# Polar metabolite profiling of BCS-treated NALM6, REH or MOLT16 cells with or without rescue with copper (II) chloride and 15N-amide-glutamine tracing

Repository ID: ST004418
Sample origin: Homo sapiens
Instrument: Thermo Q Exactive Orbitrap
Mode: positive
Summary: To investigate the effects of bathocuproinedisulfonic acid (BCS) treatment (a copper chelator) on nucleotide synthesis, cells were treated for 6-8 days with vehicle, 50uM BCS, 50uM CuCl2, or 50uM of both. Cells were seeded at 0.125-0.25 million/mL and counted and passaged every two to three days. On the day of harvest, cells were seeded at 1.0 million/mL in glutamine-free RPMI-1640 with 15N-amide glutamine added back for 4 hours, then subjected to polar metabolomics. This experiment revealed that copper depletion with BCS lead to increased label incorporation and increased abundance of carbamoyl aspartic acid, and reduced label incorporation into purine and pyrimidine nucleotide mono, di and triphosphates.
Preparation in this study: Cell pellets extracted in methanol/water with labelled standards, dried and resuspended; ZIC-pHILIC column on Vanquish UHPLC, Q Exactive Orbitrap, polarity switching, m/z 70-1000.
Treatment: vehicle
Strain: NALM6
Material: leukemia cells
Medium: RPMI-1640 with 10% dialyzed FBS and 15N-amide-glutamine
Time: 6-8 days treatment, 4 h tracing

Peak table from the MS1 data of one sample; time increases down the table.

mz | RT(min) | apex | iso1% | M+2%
710.502 | 13.88 | 1.4e5 | - | -
714.722 | 13.88 | 7.0e4 | - | -
382.013 | 13.90 | 2.1e5 | - | -
388.021 | 13.93 | 3.7e5 | 13 | -
709.930 | 13.93 | 2.6e5 | - | -
621.440 | 13.93 | 2.0e5 | - | -
709.787 | 13.93 | 2.0e5 | - | -
422.035 | 13.93 | 1.7e5 | - | -
709.088 | 13.93 | 1.4e5 | - | -
339.101 | 13.93 | 1.1e5 | - | -
129.018 | 13.93 | 8.7e4 | - | -
87.007 | 13.93 | 6.4e4 | - | -
687.105 | 13.95 | 6.3e5 | 24 | -
660.171 | 13.95 | 4.1e5 | 22 | -
380.128 | 13.95 | 3.7e5 | 14 | -
681.096 | 13.95 | 3.1e5 | 28 | 12
710.359 | 13.95 | 2.0e5 | - | -
176.034 | 13.95 | 2.0e5 | - | -
139.123 | 13.95 | 1.5e5 | - | -
464.003 | 13.95 | 1.5e5 | - | -
425.139 | 13.95 | 1.4e5 | - | -
492.182 | 13.95 | 9.9e4 | - | -
441.134 | 13.95 | 9.3e4 | - | -
442.022 | 13.95 | 8.7e4 | - | -
348.072 | 13.95 | 8.4e4 | - | -
409.144 | 13.95 | 8.2e4 | - | -
156.029 | 13.95 | 8.0e4 | - | -
501.156 | 13.95 | 7.9e4 | - | -
258.060 | 13.98 | 5.6e5 | 13 | -
73.902 | 13.98 | 4.3e5 | - | -
555.144 | 13.98 | 2.1e5 | 26 | -
240.050 | 13.98 | 2.0e5 | - | -
828.254 | 13.98 | 1.6e5 | 54 | -
385.071 | 13.98 | 1.4e5 | 36 | -
994.103 | 13.98 | 1.3e5 | - | -
73.901 | 13.98 | 1.2e5 | - | -
166.050 | 13.98 | 1.2e5 | - | -
743.103 | 13.98 | 1.1e5 | - | -
703.078 | 13.98 | 1.0e5 | - | -
138.019 | 13.98 | 1.0e5 | - | -
